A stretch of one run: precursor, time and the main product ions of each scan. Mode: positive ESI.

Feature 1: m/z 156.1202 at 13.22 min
> 72.937(247)
> 73.938(84)
> 77.042(105)
> 90.948(136)
> 91.948(96)
> 93.037(56)
> 105.073(1000)
> 113.964(333)
> 114.966(274)
> 121.068(36)
> 123.084(36)
> 131.974(199)
> 132.976(239)
> 133.104(389)

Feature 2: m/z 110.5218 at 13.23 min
> 72.937(43)
> 77.999(39)
> 78.999(23)
> 87.004(1000)
> 88.004(445)
> 90.948(36)
> 96.009(215)
> 97.009(522)
> 106.015(66)
> 108.027(28)
> 108.958(23)

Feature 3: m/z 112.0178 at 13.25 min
> 59.930(30)
> 70.942(522)
> 79.997(46)
> 84.081(27)
> 88.004(52)
> 88.952(315)
> 89.002(736)
> 92.077(24)
> 92.082(27)
> 97.010(54)
> 98.007(1000)
> 106.963(90)
> 107.012(121)
> 110.026(56)

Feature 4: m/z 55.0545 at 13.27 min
> 50.858(12)
> 53.003(199)
> 53.039(339)
> 55.055(1000)

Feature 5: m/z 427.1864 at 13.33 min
> 61.040(78)
> 66.885(22)
> 92.078(60)
> 184.073(147)
> 241.060(56)
> 391.208(158)
> 391.440(30)
> 427.185(1000)

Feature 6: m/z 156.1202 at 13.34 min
> 72.937(244)
> 73.938(102)
> 77.042(91)
> 90.948(155)
> 91.948(82)
> 93.037(56)
> 105.073(1000)
> 108.958(40)
> 113.964(279)
> 114.966(278)
> 121.068(34)
> 131.974(207)
> 132.976(213)
> 133.104(331)

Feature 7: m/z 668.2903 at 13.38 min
> 86.096(48)
> 104.107(313)
> 184.073(1000)
> 185.077(31)
> 650.272(21)
> 668.297(139)

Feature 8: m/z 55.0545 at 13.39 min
> 51.023(15)
> 52.704(13)
> 53.003(215)
> 53.039(433)
> 55.055(1000)

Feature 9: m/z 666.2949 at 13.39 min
> 86.096(48)
> 104.107(313)
> 184.073(1000)
> 630.324(25)
> 648.273(26)
> 666.297(154)

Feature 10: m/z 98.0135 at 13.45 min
> 55.935(55)
> 56.943(314)
> 57.041(30)
> 70.065(70)
> 71.930(37)
> 72.937(594)
> 74.997(38)
> 77.998(49)
> 87.004(1000)
> 90.948(242)
> 92.079(38)
> 96.009(302)

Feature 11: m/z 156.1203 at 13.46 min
> 72.937(155)
> 73.938(69)
> 77.042(105)
> 90.948(84)
> 91.948(41)
> 93.037(51)
> 105.073(1000)
> 113.964(170)
> 114.966(160)
> 121.068(38)
> 123.084(29)
> 131.974(102)
> 132.977(127)
> 133.104(331)

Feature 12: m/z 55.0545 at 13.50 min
> 50.913(7)
> 51.023(19)
> 53.003(170)
> 53.039(346)
> 55.055(1000)

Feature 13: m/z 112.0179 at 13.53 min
> 59.930(35)
> 70.942(326)
> 79.996(26)
> 88.004(56)
> 88.952(185)
> 89.002(751)
> 97.010(61)
> 98.007(1000)
> 106.963(63)
> 107.012(114)
> 110.025(65)

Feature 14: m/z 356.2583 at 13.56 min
> 57.070(50)
> 69.070(47)
> 86.096(68)
> 125.000(33)
> 136.076(44)
> 177.127(737)
> 180.138(851)
> 184.073(1000)
> 192.138(235)
> 262.253(400)
> 264.268(135)
> 284.294(33)
> 300.196(50)
> 356.261(52)

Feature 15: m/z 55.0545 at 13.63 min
> 51.023(14)
> 53.003(189)
> 53.039(396)
> 55.055(1000)

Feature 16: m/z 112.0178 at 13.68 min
> 59.930(21)
> 70.942(179)
> 79.996(30)
> 88.004(60)
> 88.952(111)
> 89.002(744)
> 97.009(51)
> 98.007(1000)
> 106.963(22)
> 107.013(126)
> 110.025(56)

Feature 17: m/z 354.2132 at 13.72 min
> 81.068(52)
> 95.084(47)
> 119.084(65)
> 121.099(59)
> 133.099(84)
> 147.117(36)
> 184.073(48)
> 233.226(67)
> 245.226(99)
> 262.253(738)
> 280.263(1000)
> 282.270(37)
> 316.240(84)
> 318.239(75)

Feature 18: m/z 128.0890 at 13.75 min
> 59.031(53)
> 62.990(121)
> 75.026(68)
> 77.042(1000)
> 79.021(41)
> 81.000(158)
> 82.065(77)
> 85.007(30)
> 93.037(384)
> 96.995(77)
> 105.073(997)
> 111.092(38)
> 121.068(33)
> 128.089(88)

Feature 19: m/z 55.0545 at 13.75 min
> 51.023(19)
> 53.003(185)
> 53.039(379)
> 55.055(1000)

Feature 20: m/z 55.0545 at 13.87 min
> 51.023(11)
> 53.003(184)
> 53.039(354)
> 55.055(1000)

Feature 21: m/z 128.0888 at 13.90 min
> 59.031(56)
> 61.011(32)
> 62.990(134)
> 75.026(62)
> 77.042(971)
> 79.021(54)
> 81.000(154)
> 82.065(31)
> 93.037(385)
> 96.995(81)
> 105.073(1000)
> 121.068(34)
> 123.084(37)
> 128.089(76)

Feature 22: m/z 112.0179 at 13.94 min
> 59.930(21)
> 70.065(75)
> 70.942(47)
> 70.991(22)
> 71.061(47)
> 79.997(27)
> 85.076(38)
> 88.004(38)
> 89.002(723)
> 92.079(26)
> 95.060(29)
> 97.010(79)
> 98.007(1000)
> 107.013(117)

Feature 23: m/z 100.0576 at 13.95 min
> 59.031(146)
> 61.011(114)
> 62.990(66)
> 75.026(123)
> 77.042(1000)
> 79.021(226)
> 81.000(111)
> 93.037(471)
> 95.016(61)
> 96.995(42)
> 100.058(196)

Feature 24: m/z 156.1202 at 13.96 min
> 77.042(108)
> 87.062(25)
> 93.037(51)
> 105.073(1000)
> 121.068(28)
> 123.084(42)
> 133.104(345)

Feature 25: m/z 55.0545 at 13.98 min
> 53.003(163)
> 53.039(388)
> 55.055(1000)

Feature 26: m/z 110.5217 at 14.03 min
> 70.065(31)
> 72.937(39)
> 77.999(47)
> 87.004(1000)
> 88.004(454)
> 90.948(36)
> 96.009(222)
> 97.009(540)
> 106.015(63)
> 108.027(34)

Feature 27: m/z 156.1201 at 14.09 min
> 62.041(66)
> 72.937(326)
> 73.938(92)
> 77.042(149)
> 90.948(222)
> 91.948(106)
> 105.073(1000)
> 108.958(69)
> 113.964(365)
> 114.965(440)
> 131.974(272)
> 132.976(301)
> 133.104(331)
> 138.013(67)

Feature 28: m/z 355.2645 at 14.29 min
> 57.070(350)
> 201.091(86)
> 217.122(195)
> 239.143(104)
> 243.101(552)
> 257.153(242)
> 281.154(198)
> 295.247(71)
> 297.149(74)
> 299.164(1000)
> 309.221(118)
> 313.216(89)
> 337.216(211)
> 355.267(720)

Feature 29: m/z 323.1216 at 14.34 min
> 62.982(1000)
> 75.902(46)
> 125.884(53)
> 199.244(54)
> 210.998(189)
> 240.117(58)
> 275.302(61)
> 323.123(953)

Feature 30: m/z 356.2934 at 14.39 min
> 57.070(42)
> 69.070(34)
> 71.086(48)
> 81.070(33)
> 86.096(62)
> 95.086(44)
> 109.101(28)
> 125.000(31)
> 184.073(1000)
> 262.253(432)
> 263.256(35)
> 264.268(156)
> 284.292(33)
> 310.310(41)

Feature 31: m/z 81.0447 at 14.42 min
> 53.039(67)
> 54.034(1000)
> 60.950(32)
> 79.054(208)
> 81.045(507)

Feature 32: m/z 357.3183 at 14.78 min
> 184.074(153)
> 185.077(21)
> 255.252(33)
> 262.252(29)
> 263.256(33)
> 310.310(53)
> 311.313(1000)
> 357.319(238)

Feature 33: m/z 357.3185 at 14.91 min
> 92.080(33)
> 184.073(247)
> 185.076(59)
> 262.254(49)
> 263.256(50)
> 265.272(25)
> 306.680(20)
> 310.310(51)
> 311.313(1000)
> 321.239(40)
> 357.319(203)

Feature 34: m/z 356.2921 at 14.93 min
> 184.073(281)
> 262.253(109)
> 264.268(33)
> 292.299(22)
> 310.310(1000)

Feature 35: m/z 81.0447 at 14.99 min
> 54.034(1000)
> 57.023(23)
> 79.054(94)
> 81.045(472)

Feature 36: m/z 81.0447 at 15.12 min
> 54.034(1000)
> 79.054(83)
> 81.045(417)

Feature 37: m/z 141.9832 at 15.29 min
> 59.931(138)
> 100.957(38)
> 118.967(1000)
> 141.983(32)

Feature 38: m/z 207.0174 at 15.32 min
> 115.964(1000)
> 116.972(20)
> 133.975(419)
> 138.980(21)
> 156.991(60)
> 158.011(36)
> 165.991(121)
> 184.002(308)
> 184.074(20)

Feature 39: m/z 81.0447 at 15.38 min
> 53.039(67)
> 54.034(1000)
> 68.031(38)
> 79.054(104)
> 81.045(537)

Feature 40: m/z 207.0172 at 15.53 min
> 92.080(24)
> 115.964(1000)
> 116.972(24)
> 133.975(481)
> 142.975(23)
> 156.991(57)
> 158.011(55)
> 165.991(132)
> 184.002(282)

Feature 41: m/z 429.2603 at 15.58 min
> 60.887(13)
> 129.018(15)
> 133.044(17)
> 171.006(16)
> 184.074(50)
> 234.239(19)
> 263.936(18)
> 301.140(127)
> 317.135(105)
> 336.198(15)
> 374.367(21)
> 429.260(1000)

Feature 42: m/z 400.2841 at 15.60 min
> 57.070(69)
> 83.086(39)
> 86.096(39)
> 92.081(43)
> 95.085(47)
> 137.059(60)
> 184.073(603)
> 185.077(81)
> 243.102(81)
> 264.268(272)
> 265.272(172)
> 281.153(1000)
> 299.163(217)
> 363.903(43)

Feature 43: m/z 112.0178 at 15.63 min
> 59.930(25)
> 70.065(73)
> 71.060(49)
> 79.997(32)
> 85.076(24)
> 88.004(36)
> 89.002(545)
> 95.061(49)
> 97.010(49)
> 98.007(1000)
> 107.012(167)
> 110.026(39)

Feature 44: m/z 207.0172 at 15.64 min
> 115.964(1000)
> 116.972(38)
> 133.975(451)
> 156.991(59)
> 158.011(36)
> 165.991(98)
> 184.001(337)

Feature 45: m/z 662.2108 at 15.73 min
> 86.096(44)
> 104.107(418)
> 184.073(1000)
> 644.200(30)
> 662.213(140)

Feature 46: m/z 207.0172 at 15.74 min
> 115.964(1000)
> 116.972(28)
> 133.975(428)
> 138.980(22)
> 142.975(29)
> 156.990(52)
> 158.011(33)
> 165.991(119)
> 184.002(277)

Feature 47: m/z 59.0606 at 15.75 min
> 50.188(40)
> 59.061(1000)

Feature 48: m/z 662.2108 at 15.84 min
> 86.096(49)
> 104.107(490)
> 125.000(24)
> 184.073(1000)
> 644.199(36)
> 662.213(170)

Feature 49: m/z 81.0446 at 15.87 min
> 54.034(1000)
> 79.054(37)
> 81.045(447)

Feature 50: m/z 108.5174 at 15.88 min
> 68.050(438)
> 73.077(283)
> 81.045(546)
> 82.065(501)
> 86.006(1000)
> 95.012(273)

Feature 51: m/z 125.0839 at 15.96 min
> 84.044(475)
> 98.984(1000)
> 116.972(463)
> 125.082(296)

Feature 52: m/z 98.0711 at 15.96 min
> 56.050(116)
> 57.045(178)
> 70.065(157)
> 71.060(54)
> 71.069(55)
> 81.045(129)
> 98.071(1000)

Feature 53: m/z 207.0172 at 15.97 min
> 92.079(45)
> 115.964(1000)
> 116.972(32)
> 133.975(423)
> 142.975(27)
> 156.991(58)
> 158.011(41)
> 165.991(122)
> 184.002(341)
> 184.073(30)

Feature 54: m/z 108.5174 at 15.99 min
> 67.054(684)
> 68.050(520)
> 81.045(560)
> 82.065(1000)

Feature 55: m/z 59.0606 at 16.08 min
> 51.887(36)
> 59.061(1000)

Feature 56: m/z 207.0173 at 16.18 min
> 115.964(1000)
> 116.972(26)
> 133.975(427)
> 142.975(24)
> 156.990(63)
> 158.011(29)
> 165.991(115)
> 184.001(273)

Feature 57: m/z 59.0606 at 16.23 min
> 52.219(52)
> 53.997(56)
> 59.061(1000)

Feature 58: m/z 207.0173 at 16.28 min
> 115.964(1000)
> 116.972(23)
> 133.975(414)
> 142.975(28)
> 156.991(56)
> 158.011(35)
> 165.991(114)
> 184.001(289)

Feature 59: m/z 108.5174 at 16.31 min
> 67.054(606)
> 68.050(497)
> 81.045(602)
> 82.065(307)
> 86.006(1000)
> 95.012(344)

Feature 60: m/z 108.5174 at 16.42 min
> 66.034(367)
> 67.054(1000)
> 68.050(481)
> 81.045(336)
> 86.006(911)

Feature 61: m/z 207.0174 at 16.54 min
> 74.938(26)
> 115.964(1000)
> 116.972(31)
> 133.975(435)
> 142.975(33)
> 156.991(68)
> 158.011(29)
> 165.991(117)
> 184.002(298)

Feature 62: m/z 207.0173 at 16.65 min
> 115.964(1000)
> 116.972(24)
> 133.975(500)
> 138.980(24)
> 142.975(30)
> 156.991(63)
> 158.011(25)
> 165.991(111)
> 184.002(305)

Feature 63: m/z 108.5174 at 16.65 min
> 67.029(586)
> 67.055(404)
> 68.050(1000)
> 71.095(335)
> 82.065(952)
> 86.006(940)

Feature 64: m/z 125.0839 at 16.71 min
> 57.935(238)
> 84.044(749)
> 92.947(128)
> 98.984(1000)
> 113.976(172)
> 116.972(931)

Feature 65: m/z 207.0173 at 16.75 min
> 115.964(1000)
> 116.972(35)
> 133.975(467)
> 142.975(25)
> 156.991(53)
> 158.011(36)
> 165.991(85)
> 184.001(271)

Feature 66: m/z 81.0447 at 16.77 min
> 53.039(38)
> 54.034(1000)
> 79.054(103)
> 81.045(495)

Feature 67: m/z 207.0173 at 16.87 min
> 115.964(1000)
> 116.972(27)
> 133.975(420)
> 138.980(30)
> 142.975(27)
> 156.991(46)
> 165.991(108)
> 184.002(287)

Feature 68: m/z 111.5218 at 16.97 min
> 57.935(38)
> 59.931(23)
> 70.065(65)
> 71.060(31)
> 78.999(33)
> 88.004(920)
> 89.002(577)
> 94.065(21)
> 97.009(1000)
> 98.007(725)
> 106.015(149)
> 107.012(107)
> 109.028(47)

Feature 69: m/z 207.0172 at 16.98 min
> 115.964(1000)
> 116.972(28)
> 133.975(497)
> 138.980(22)
> 142.975(34)
> 156.991(69)
> 158.011(46)
> 165.991(121)
> 184.001(295)

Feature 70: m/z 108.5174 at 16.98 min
> 53.906(416)
> 67.054(648)
> 68.050(718)
> 81.045(938)
> 86.006(1000)

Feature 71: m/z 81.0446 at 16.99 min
> 54.034(1000)
> 79.054(28)
> 81.045(406)

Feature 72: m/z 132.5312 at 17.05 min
> 79.996(63)
> 86.097(54)
> 88.004(88)
> 89.002(817)
> 97.009(99)
> 98.007(1000)
> 100.014(41)
> 101.011(42)
> 107.012(130)
> 110.025(54)
> 115.964(36)
> 117.959(247)
> 118.968(66)
> 119.031(65)

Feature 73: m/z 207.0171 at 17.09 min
> 115.964(1000)
> 116.972(25)
> 133.975(429)
> 142.975(21)
> 156.991(50)
> 158.011(47)
> 165.991(104)
> 184.001(281)

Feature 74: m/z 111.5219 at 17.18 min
> 57.935(33)
> 70.065(29)
> 78.999(23)
> 88.004(658)
> 89.002(506)
> 97.009(1000)
> 98.007(708)
> 106.015(142)
> 107.012(122)
> 109.028(67)

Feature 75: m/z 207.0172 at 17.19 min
> 115.964(1000)
> 116.972(31)
> 133.975(460)
> 142.975(27)
> 156.990(61)
> 158.011(36)
> 165.991(107)
> 184.001(331)

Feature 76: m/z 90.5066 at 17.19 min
> 57.935(987)
> 60.990(160)
> 75.945(260)
> 84.946(167)
> 88.004(1000)

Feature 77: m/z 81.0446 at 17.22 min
> 54.034(1000)
> 79.054(44)
> 81.045(435)

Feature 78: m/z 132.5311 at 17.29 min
> 79.996(40)
> 86.096(44)
> 88.004(96)
> 88.022(26)
> 89.002(796)
> 97.010(98)
> 98.007(1000)
> 100.014(26)
> 107.013(97)
> 110.025(51)
> 115.964(25)
> 117.959(215)
> 118.967(68)
> 119.031(30)

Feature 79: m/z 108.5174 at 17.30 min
> 68.050(719)
> 81.045(462)
> 82.065(966)
> 86.006(1000)

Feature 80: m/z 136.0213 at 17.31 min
> 54.034(23)
> 95.060(51)
> 96.068(25)
> 109.076(52)
> 110.987(18)
> 112.084(15)
> 136.022(1000)

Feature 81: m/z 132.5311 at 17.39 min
> 86.096(35)
> 88.004(69)
> 89.002(632)
> 92.081(40)
> 97.010(111)
> 98.007(1000)
> 100.014(33)
> 105.070(27)
> 107.013(127)
> 110.025(46)
> 115.964(32)
> 117.959(235)
> 118.967(72)
> 119.031(39)

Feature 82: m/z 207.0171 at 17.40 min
> 115.964(1000)
> 116.972(25)
> 133.975(447)
> 138.980(22)
> 142.975(22)
> 156.991(64)
> 158.011(43)
> 165.991(115)
> 184.002(286)

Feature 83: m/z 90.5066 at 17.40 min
> 52.962(76)
> 57.935(442)
> 60.058(92)
> 63.981(98)
> 70.983(105)
> 72.081(261)
> 72.993(99)
> 84.102(93)
> 84.946(202)
> 88.004(1000)

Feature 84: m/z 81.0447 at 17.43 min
> 54.034(1000)
> 79.054(45)
> 81.045(416)

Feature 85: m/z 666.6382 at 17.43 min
> 184.073(338)
> 311.257(21)
> 311.294(1000)
> 666.639(328)

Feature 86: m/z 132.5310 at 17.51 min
> 86.096(30)
> 88.004(45)
> 88.021(33)
> 89.002(669)
> 97.009(82)
> 98.007(1000)
> 100.014(22)
> 101.011(22)
> 107.013(162)
> 110.026(43)
> 115.964(35)
> 117.959(187)
> 118.967(47)
> 119.031(38)

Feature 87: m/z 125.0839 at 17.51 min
> 57.935(157)
> 62.022(53)
> 74.938(84)
> 84.044(321)
> 98.984(1000)
> 115.964(168)
> 116.972(727)

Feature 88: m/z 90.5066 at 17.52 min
> 53.968(70)
> 57.935(646)
> 78.999(106)
> 83.089(93)
> 88.004(1000)
> 88.985(83)

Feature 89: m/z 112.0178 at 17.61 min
> 59.930(29)
> 70.065(21)
> 71.060(30)
> 79.996(25)
> 88.004(37)
> 89.002(788)
> 97.010(76)
> 98.007(1000)
> 107.012(116)
> 110.025(76)

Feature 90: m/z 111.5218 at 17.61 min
> 57.935(45)
> 70.065(29)
> 78.999(44)
> 79.996(34)
> 88.004(876)
> 89.002(642)
> 97.010(1000)
> 98.007(782)
> 106.015(139)
> 107.012(119)
> 109.028(59)

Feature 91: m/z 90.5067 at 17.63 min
> 57.935(604)
> 69.026(90)
> 72.081(89)
> 84.945(102)
> 88.004(1000)

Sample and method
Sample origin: Homo sapiens
Material: serum (reference material SRM 971)
Method: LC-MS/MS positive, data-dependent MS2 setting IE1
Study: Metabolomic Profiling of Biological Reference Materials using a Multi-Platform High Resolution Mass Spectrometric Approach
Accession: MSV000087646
